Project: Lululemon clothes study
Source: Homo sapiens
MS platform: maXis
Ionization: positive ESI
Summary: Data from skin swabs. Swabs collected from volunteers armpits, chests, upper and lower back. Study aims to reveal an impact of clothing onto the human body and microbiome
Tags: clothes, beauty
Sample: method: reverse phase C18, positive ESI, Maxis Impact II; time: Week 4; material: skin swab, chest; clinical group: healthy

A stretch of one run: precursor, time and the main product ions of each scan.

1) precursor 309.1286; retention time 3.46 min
131.0856 = 6
156.0777 = 20
156.1144 = 6
191.1401 = 6
207.1422 = 9
229.0306 = 6
245.1108 = 5
255.1735 = 6
263.1626 = 7
309.1294 = 100

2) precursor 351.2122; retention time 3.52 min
151.1094 = 31
226.1081 = 25
241.8951 = 28
243.1387 = 24
279.0916 = 24
293.0589 = 28
297.2088 = 24
329.8941 = 27
349.1817 = 32
351.2168 = 100

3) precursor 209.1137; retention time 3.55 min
81.0731 = 25
83.0920 = 22
99.0441 = 28
111.1203 = 30
123.0435 = 24
127.0788 = 48
133.0999 = 25
149.0602 = 55
191.1025 = 25
209.1139 = 100

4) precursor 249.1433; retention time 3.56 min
97.0289 = 16
107.0851 = 14
111.1119 = 16
129.0620 = 24
159.0495 = 27
173.0973 = 20
222.7574 = 24
230.0748 = 17
233.1085 = 18
249.1428 = 100

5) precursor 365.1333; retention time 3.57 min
171.1039 = 91
187.1397 = 100
192.9846 = 81
229.1484 = 84
328.6542 = 94
329.1996 = 97
346.2009 = 100
347.0091 = 91
347.1970 = 84
349.1827 = 100

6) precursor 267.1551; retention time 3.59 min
93.0704 = 9
113.9618 = 12
163.1087 = 11
179.0774 = 12
199.0544 = 9
246.9949 = 12
248.0975 = 13
251.1499 = 10
256.0496 = 10
267.1577 = 100

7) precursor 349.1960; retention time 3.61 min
93.0665 = 23
125.0552 = 21
155.1085 = 17
181.1245 = 26
205.0811 = 18
209.0816 = 21
243.1198 = 19
303.8923 = 41
310.1242 = 19
349.1977 = 100

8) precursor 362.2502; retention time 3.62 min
167.0772 = 69
167.1029 = 67
185.0513 = 88
201.0005 = 57
205.1124 = 55
233.0811 = 55
249.1139 = 100
250.1187 = 57
326.2332 = 67
342.1221 = 78

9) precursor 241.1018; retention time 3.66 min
99.0441 = 14
125.0953 = 15
155.0415 = 23
166.1414 = 15
197.0196 = 16
201.0936 = 17
218.0506 = 16
229.0941 = 17
230.1200 = 15
241.1046 = 100

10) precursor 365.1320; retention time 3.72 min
87.0555 = 88
105.0668 = 85
124.0528 = 76
149.1084 = 100
165.0523 = 76
191.0694 = 73
207.0621 = 76
217.1399 = 95
283.1647 = 98
285.1756 = 83

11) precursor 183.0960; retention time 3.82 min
124.9503 = 17
141.9606 = 23
147.0774 = 14
147.1136 = 14
159.9633 = 37
165.0904 = 17
177.9568 = 15
177.9754 = 18
183.0974 = 100

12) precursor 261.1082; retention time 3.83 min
113.0598 = 88
154.0633 = 82
171.1010 = 100
184.0951 = 88
205.0778 = 91
208.1436 = 74
215.0582 = 82
230.9330 = 85
243.0572 = 53
253.1098 = 94

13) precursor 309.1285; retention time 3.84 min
162.0673 = 7
174.9888 = 5
184.0170 = 7
205.1180 = 5
211.1686 = 8
235.1530 = 6
236.1067 = 6
266.9789 = 5
275.1988 = 6
309.1298 = 100

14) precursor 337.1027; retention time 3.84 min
162.0952 = 11
167.0436 = 12
202.9958 = 19
239.0966 = 13
243.1041 = 12
267.1709 = 15
296.8684 = 11
321.0982 = 14
335.1798 = 33
337.1042 = 100

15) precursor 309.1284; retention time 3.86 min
83.0883 = 9
196.0593 = 9
221.1612 = 9
231.9544 = 10
277.1085 = 13
279.8802 = 10
292.1421 = 13
293.2038 = 10
307.1504 = 20
309.1329 = 100

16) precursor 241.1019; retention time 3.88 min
156.9792 = 76
163.0882 = 64
172.9924 = 33
187.1069 = 40
195.1207 = 45
195.1429 = 48
213.0976 = 100
217.0402 = 43
222.1099 = 48
222.2316 = 60

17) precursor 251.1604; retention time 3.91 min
112.9922 = 14
144.0240 = 29
167.0334 = 15
167.1080 = 16
170.9268 = 16
209.9666 = 26
214.8600 = 17
216.9463 = 15
219.0575 = 16
251.1603 = 100

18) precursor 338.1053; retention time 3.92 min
95.0849 = 29
101.0659 = 37
115.0037 = 28
151.0749 = 34
176.9993 = 33
233.0719 = 32
247.0824 = 37
303.1914 = 30
323.1428 = 37
338.1054 = 100

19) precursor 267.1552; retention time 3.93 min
171.1249 = 16
199.0292 = 17
200.0588 = 19
232.1397 = 24
243.0672 = 18
248.9424 = 14
249.0084 = 15
257.1086 = 26
259.1468 = 16
267.1580 = 100

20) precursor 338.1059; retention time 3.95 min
108.0911 = 27
170.0221 = 34
245.0770 = 25
261.8660 = 26
265.1407 = 32
292.9088 = 24
301.1009 = 30
335.1158 = 24
336.1957 = 26
338.1024 = 100

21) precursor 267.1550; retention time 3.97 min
144.9839 = 22
163.1161 = 19
205.1608 = 27
222.1781 = 29
230.9878 = 19
233.0840 = 20
233.1995 = 27
235.0736 = 27
249.1526 = 23
267.1585 = 100

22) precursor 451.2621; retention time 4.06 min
203.1093 = 23
241.1410 = 23
249.0803 = 25
265.1046 = 25
336.1879 = 25
343.1577 = 23
351.8968 = 23
414.8315 = 25
449.2427 = 30
451.2675 = 100

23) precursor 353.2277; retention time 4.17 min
167.1054 = 14
193.0759 = 12
266.1791 = 11
268.8631 = 13
301.1075 = 11
318.7119 = 11
324.9029 = 15
339.0642 = 13
351.1777 = 13
353.2256 = 100

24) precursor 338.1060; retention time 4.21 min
83.0211 = 65
131.0833 = 35
184.9907 = 54
225.8560 = 34
227.9198 = 50
257.0698 = 32
284.8727 = 31
292.1078 = 31
330.1537 = 53
338.1087 = 100

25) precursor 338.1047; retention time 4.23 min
144.0787 = 28
183.1022 = 29
222.8640 = 39
234.1857 = 24
235.0947 = 30
251.1335 = 24
255.1098 = 40
291.1486 = 25
327.1066 = 26
338.1049 = 100

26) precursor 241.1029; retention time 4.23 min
154.0831 = 14
181.1215 = 19
185.0421 = 22
195.0258 = 28
195.1009 = 22
210.9312 = 23
214.0810 = 19
222.9562 = 14
234.1308 = 16
241.1049 = 100

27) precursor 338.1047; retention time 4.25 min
159.1224 = 39
259.1724 = 56
292.9087 = 48
312.8906 = 67
319.1852 = 50
326.9129 = 42
329.1456 = 44
332.2419 = 65
336.1840 = 55
338.1077 = 100

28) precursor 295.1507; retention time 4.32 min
173.1076 = 21
183.0996 = 24
194.0288 = 17
197.0475 = 19
215.0350 = 19
236.9336 = 19
245.0735 = 20
249.8792 = 19
277.1149 = 17
295.1506 = 100

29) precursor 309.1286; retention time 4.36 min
139.0748 = 6
193.1287 = 9
195.1348 = 8
200.1462 = 7
209.1481 = 6
267.0933 = 6
291.1664 = 7
291.2021 = 10
292.9088 = 7
309.1318 = 100

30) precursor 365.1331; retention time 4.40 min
126.1019 = 15
151.0872 = 15
169.1169 = 18
195.1430 = 17
213.1296 = 18
305.2651 = 16
324.1711 = 16
340.8966 = 17
355.9620 = 17
365.1363 = 100

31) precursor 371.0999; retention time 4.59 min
145.0211 = 33
190.8632 = 24
236.1408 = 28
262.1046 = 29
275.0788 = 28
319.1569 = 25
322.2882 = 36
347.1504 = 25
369.1227 = 26
371.1048 = 100

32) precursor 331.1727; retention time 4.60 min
97.9432 = 13
113.0595 = 100
114.0623 = 43
115.0613 = 11
142.0922 = 10
149.0578 = 13
165.0471 = 10
185.0856 = 14
197.0196 = 12
267.1742 = 11

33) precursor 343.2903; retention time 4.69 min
122.0271 = 15
125.1308 = 15
183.1777 = 16
201.0455 = 17
213.0393 = 15
240.2307 = 100
241.2344 = 21
301.0002 = 20
341.2715 = 15
343.2935 = 43

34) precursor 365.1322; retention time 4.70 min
153.0739 = 23
237.0838 = 19
253.1195 = 19
267.0797 = 19
274.1492 = 21
289.1779 = 21
295.1210 = 27
331.1533 = 20
354.8842 = 19
365.1312 = 100

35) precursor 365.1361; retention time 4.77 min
90.0539 = 20
202.0437 = 27
235.1348 = 22
303.0735 = 20
309.1535 = 21
331.2027 = 17
334.1792 = 17
363.2163 = 17
363.3036 = 16
365.1332 = 100

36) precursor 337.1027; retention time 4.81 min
123.0412 = 9
129.1004 = 10
193.1339 = 9
205.0410 = 12
240.0829 = 10
243.0544 = 11
243.8654 = 12
299.2028 = 10
335.2209 = 13
337.1017 = 100

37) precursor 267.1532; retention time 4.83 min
125.0930 = 34
153.1281 = 19
188.1570 = 5
191.1463 = 24
212.9288 = 15
235.1346 = 22
259.0694 = 5
264.9036 = 25
267.1538 = 100

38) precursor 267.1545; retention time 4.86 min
129.0915 = 17
169.0108 = 14
177.1584 = 17
189.1282 = 23
193.0704 = 17
207.1282 = 20
229.0399 = 14
249.1151 = 19
249.1497 = 19
267.1551 = 100

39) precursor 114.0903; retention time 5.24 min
113.0579 = 30
114.0907 = 100

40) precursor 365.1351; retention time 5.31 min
228.0310 = 16
233.0747 = 24
237.1205 = 22
243.1008 = 22
287.0718 = 18
298.9477 = 13
305.2438 = 16
358.1780 = 20
363.2234 = 17
365.1370 = 100

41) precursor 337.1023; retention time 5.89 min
196.8243 = 21
232.8868 = 16
242.8966 = 21
289.1853 = 16
293.0418 = 16
299.9134 = 18
306.9100 = 17
318.9328 = 19
335.1817 = 13
337.1058 = 100

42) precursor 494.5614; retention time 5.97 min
109.0247 = 23
288.9343 = 22
295.8708 = 20
303.3647 = 22
318.8861 = 21
337.1308 = 20
344.7867 = 28
367.1169 = 20
417.3096 = 30
494.5659 = 100

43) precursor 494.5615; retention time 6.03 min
183.1210 = 14
251.0893 = 16
270.3264 = 26
342.8181 = 20
408.6848 = 13
438.0937 = 16
446.8403 = 17
466.8920 = 22
480.5145 = 15
494.5672 = 100

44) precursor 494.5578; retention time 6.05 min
311.2504 = 14
328.8304 = 14
364.0625 = 16
391.3517 = 18
417.8298 = 16
448.8082 = 15
457.2985 = 15
475.7548 = 17
492.3335 = 18
494.5650 = 100

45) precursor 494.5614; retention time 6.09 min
270.3171 = 19
271.3246 = 25
316.0479 = 13
338.1192 = 11
353.8202 = 20
390.3016 = 12
466.7512 = 10
474.7403 = 14
475.0007 = 12
494.5660 = 100

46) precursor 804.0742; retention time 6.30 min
115.1121 = 81
117.0910 = 51
173.1530 = 100
173.1941 = 31
175.1347 = 39
231.1936 = 51
233.1731 = 69
289.2321 = 38
408.8664 = 22
601.4503 = 22

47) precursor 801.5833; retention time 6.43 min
115.1121 = 56
117.0905 = 34
173.1527 = 100
175.1310 = 23
231.1936 = 18
233.1776 = 44
251.1811 = 19
292.2148 = 15
347.2812 = 17
387.2712 = 16

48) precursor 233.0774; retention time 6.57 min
105.0321 = 17
215.2046 = 13
217.0608 = 10
233.0804 = 100

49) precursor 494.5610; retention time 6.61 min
163.1696 = 3
268.3017 = 7
270.3123 = 9
283.1783 = 4
290.1747 = 4
400.9166 = 4
450.3335 = 4
472.9626 = 4
474.7487 = 4
494.5651 = 100

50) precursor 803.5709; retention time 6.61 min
101.0972 = 11
115.0725 = 18
115.1114 = 36
117.0912 = 35
173.1553 = 100
175.1340 = 21
231.1959 = 35
233.1762 = 34
291.2176 = 10
307.2482 = 11

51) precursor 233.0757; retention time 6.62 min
211.9625 = 32
213.9386 = 25
214.9097 = 17
215.1229 = 17
233.0775 = 100

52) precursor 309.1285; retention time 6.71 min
179.0290 = 8
185.1288 = 6
200.8562 = 9
245.1918 = 7
247.2417 = 6
270.8878 = 11
279.8198 = 9
287.0683 = 5
307.1534 = 4
309.1311 = 100

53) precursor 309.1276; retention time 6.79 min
178.8905 = 14
201.8594 = 11
236.8935 = 12
252.8025 = 11
273.1705 = 11
276.8827 = 21
286.8625 = 12
292.8194 = 14
307.1569 = 11
309.1302 = 100

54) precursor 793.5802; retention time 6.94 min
115.1112 = 53
117.0912 = 55
118.0939 = 20
173.1520 = 100
174.1583 = 15
175.1313 = 23
231.1937 = 19
233.1767 = 31
291.2158 = 28
465.3480 = 15

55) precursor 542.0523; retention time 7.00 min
115.1114 = 33
117.0910 = 100
173.1528 = 45
174.1581 = 28
175.1308 = 60
176.1389 = 20
233.1740 = 24
234.1763 = 28
291.2119 = 23
371.2362 = 24

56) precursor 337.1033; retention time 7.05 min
178.0179 = 24
267.1673 = 10
284.7617 = 12
296.9779 = 19
302.7888 = 13
306.8637 = 11
320.8802 = 10
327.8417 = 28
335.2571 = 15
337.1071 = 100

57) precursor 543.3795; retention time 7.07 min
81.0305 = 25
115.1116 = 86
117.0909 = 100
173.1534 = 63
175.1311 = 70
214.1576 = 43
233.1776 = 68
291.2250 = 22
369.2610 = 31
408.2742 = 21

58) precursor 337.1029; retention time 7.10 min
151.0995 = 12
169.0860 = 16
176.0576 = 16
213.1821 = 21
290.8470 = 17
294.3659 = 18
316.1328 = 14
320.7954 = 13
327.3776 = 29
337.1053 = 100

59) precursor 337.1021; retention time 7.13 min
275.8604 = 88
278.8652 = 100
292.8542 = 73
300.8003 = 48
315.0856 = 45
325.3521 = 67
334.9445 = 79

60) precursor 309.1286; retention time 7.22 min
171.1170 = 8
212.8797 = 13
229.1576 = 14
242.8436 = 20
258.8679 = 15
279.2245 = 10
309.1323 = 100

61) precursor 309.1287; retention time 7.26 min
95.9101 = 16
151.8666 = 18
189.1254 = 11
198.0301 = 11
247.2045 = 9
274.8291 = 10
291.1966 = 11
292.8403 = 11
307.1502 = 9
309.1306 = 100

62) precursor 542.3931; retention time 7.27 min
81.0327 = 19
101.0934 = 12
115.0766 = 16
115.1128 = 28
117.0908 = 100
173.1546 = 36
175.1329 = 35
231.1976 = 19
233.1766 = 34
289.2330 = 15

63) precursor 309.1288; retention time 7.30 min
219.8629 = 12
252.2301 = 12
264.8648 = 9
285.0209 = 7
291.1626 = 13
304.8754 = 15
307.1608 = 11
309.1296 = 100

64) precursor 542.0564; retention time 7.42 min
81.0309 = 29
115.1116 = 63
117.0908 = 100
173.1541 = 90
175.1324 = 74
231.1975 = 26
233.1741 = 50
289.2334 = 21
291.2149 = 27
429.2799 = 19

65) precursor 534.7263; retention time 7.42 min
115.0734 = 27
115.1119 = 61
117.0917 = 100
157.1217 = 29
173.1168 = 24
173.1494 = 36
175.1342 = 56
176.1358 = 22
231.1926 = 32
233.1771 = 35

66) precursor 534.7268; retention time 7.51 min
81.0298 = 24
101.0968 = 28
117.0909 = 100
173.1530 = 63
175.1354 = 56
176.1397 = 22
186.1269 = 24
233.1737 = 82
291.2155 = 37
349.2647 = 23

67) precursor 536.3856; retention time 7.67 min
115.0736 = 23
115.1121 = 45
117.0899 = 100
118.0961 = 18
173.1510 = 55
174.1578 = 11
175.1326 = 52
204.1520 = 11
233.1725 = 43
349.2600 = 15

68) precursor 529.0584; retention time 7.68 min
101.1278 = 20
115.0697 = 32
117.0736 = 19
117.0930 = 87
118.0907 = 36
175.1325 = 100
208.7704 = 26
233.1759 = 64
291.2375 = 19
511.1257 = 21

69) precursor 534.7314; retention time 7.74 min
101.0977 = 14
115.1116 = 57
116.1147 = 9
117.0906 = 100
173.1526 = 22
175.1331 = 41
231.1968 = 14
233.1746 = 87
291.2174 = 15
429.2903 = 13

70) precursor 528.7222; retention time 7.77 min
115.0749 = 33
115.1138 = 73
117.0922 = 100
135.1061 = 29
175.1331 = 82
217.1662 = 30
233.1774 = 47
262.1266 = 31
407.2973 = 27
526.5238 = 30

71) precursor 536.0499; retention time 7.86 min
81.0333 = 28
101.0956 = 15
115.1122 = 34
117.0917 = 100
118.0941 = 24
135.1017 = 19
173.1524 = 44
175.1317 = 66
233.1730 = 38
349.2572 = 16

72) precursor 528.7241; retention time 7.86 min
101.0936 = 17
102.0972 = 18
115.0739 = 22
115.1134 = 17
117.0907 = 100
118.0732 = 17
118.0947 = 20
160.1407 = 17
175.1343 = 51
406.1154 = 18

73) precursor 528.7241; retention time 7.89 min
115.1124 = 44
117.0921 = 100
173.1573 = 23
175.1322 = 50
233.1737 = 56
251.1522 = 19
291.2183 = 30
309.2158 = 19
349.2413 = 19
350.2655 = 21

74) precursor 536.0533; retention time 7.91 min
81.0306 = 17
115.1101 = 31
116.1158 = 17
117.0905 = 90
173.1530 = 53
175.1320 = 100
176.1351 = 16
231.1929 = 25
233.1746 = 76
291.2137 = 20

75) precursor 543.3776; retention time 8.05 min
81.0317 = 31
115.0759 = 34
115.1108 = 58
117.0902 = 100
118.0941 = 23
173.1532 = 51
175.1343 = 64
233.1749 = 58
291.2137 = 30
371.2408 = 31

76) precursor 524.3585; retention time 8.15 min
115.1118 = 14
231.1941 = 13
270.3076 = 23
291.2106 = 11
298.3428 = 13
344.0074 = 11
521.8853 = 11
522.5422 = 15
522.5992 = 56
524.3621 = 100

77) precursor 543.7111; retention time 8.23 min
115.1099 = 38
117.0917 = 100
173.1540 = 61
175.1323 = 72
233.1763 = 67
291.2161 = 45
330.2448 = 40
349.2610 = 42
427.3008 = 48
487.3162 = 38

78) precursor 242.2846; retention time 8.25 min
94.7899 = 5
242.2807 = 100

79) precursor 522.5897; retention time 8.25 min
87.0480 = 24
173.1494 = 21
251.1808 = 18
270.3080 = 16
380.3015 = 20
381.3741 = 22
494.2355 = 17
519.5844 = 20
520.5828 = 34
522.5941 = 100

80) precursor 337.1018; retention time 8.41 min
162.9125 = 42
224.8813 = 21
230.8726 = 19
237.2554 = 25
268.2720 = 26
302.1966 = 23
303.8293 = 20
337.1053 = 100

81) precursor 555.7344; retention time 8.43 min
81.0364 = 24
101.0980 = 23
115.1098 = 49
117.0901 = 100
173.1519 = 94
175.1312 = 49
233.1724 = 58
350.2621 = 21
430.2841 = 22
553.3823 = 32

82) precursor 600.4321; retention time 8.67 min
115.1103 = 62
116.1159 = 53
117.0910 = 70
173.1538 = 100
197.2356 = 31
231.1969 = 36
233.1788 = 54
250.2077 = 29
272.1951 = 29
593.3481 = 32

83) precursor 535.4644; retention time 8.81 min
263.1942 = 13
264.2874 = 13
273.0943 = 11
282.2162 = 16
282.2769 = 47
282.7383 = 9
283.2827 = 24
317.1094 = 11
337.0967 = 14
535.4663 = 100

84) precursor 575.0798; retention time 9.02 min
99.0803 = 25
115.1107 = 45
117.0908 = 87
173.1541 = 100
175.1322 = 94
176.1346 = 15
231.1915 = 29
233.1729 = 60
291.2155 = 21
349.2573 = 15

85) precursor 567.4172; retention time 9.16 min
101.0777 = 20
117.0922 = 40
118.0949 = 63
175.1320 = 100
233.1734 = 38
299.3125 = 20
310.2988 = 19
335.1839 = 22
349.2543 = 24
564.4306 = 22

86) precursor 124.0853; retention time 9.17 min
89.4914 = 5
124.0860 = 100

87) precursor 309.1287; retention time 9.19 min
94.0658 = 21
291.2461 = 13
302.8362 = 4
307.1558 = 19
309.1282 = 100

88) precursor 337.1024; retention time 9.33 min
194.0682 = 9
249.2098 = 9
317.7036 = 4
319.1784 = 12
335.1931 = 16
337.1055 = 100

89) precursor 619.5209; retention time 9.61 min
115.1138 = 12
243.1726 = 10
282.2507 = 9
319.1886 = 11
384.2346 = 11
484.6714 = 11
611.0662 = 11
613.0566 = 11
616.5527 = 10
619.5247 = 100

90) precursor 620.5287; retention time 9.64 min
189.0049 = 16
255.2360 = 17
296.2958 = 17
382.3631 = 18
398.9888 = 18
403.2205 = 17
612.4156 = 19
612.7359 = 17
613.0794 = 17
620.5297 = 100

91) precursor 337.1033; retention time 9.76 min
199.0091 = 33
247.0821 = 20
253.1289 = 26
335.1843 = 25
335.2171 = 18
337.1039 = 100

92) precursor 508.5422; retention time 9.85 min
113.1318 = 5
142.9383 = 6
254.2865 = 7
256.2591 = 15
256.2974 = 8
284.2949 = 9
284.3235 = 5
285.2959 = 4
326.3397 = 5
508.5457 = 100

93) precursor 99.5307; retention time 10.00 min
74.9358 = 15
78.9992 = 25
79.0172 = 83
80.9403 = 31
87.9328 = 24
88.0218 = 100
97.0092 = 27
97.0268 = 55
97.0445 = 22
98.0019 = 19
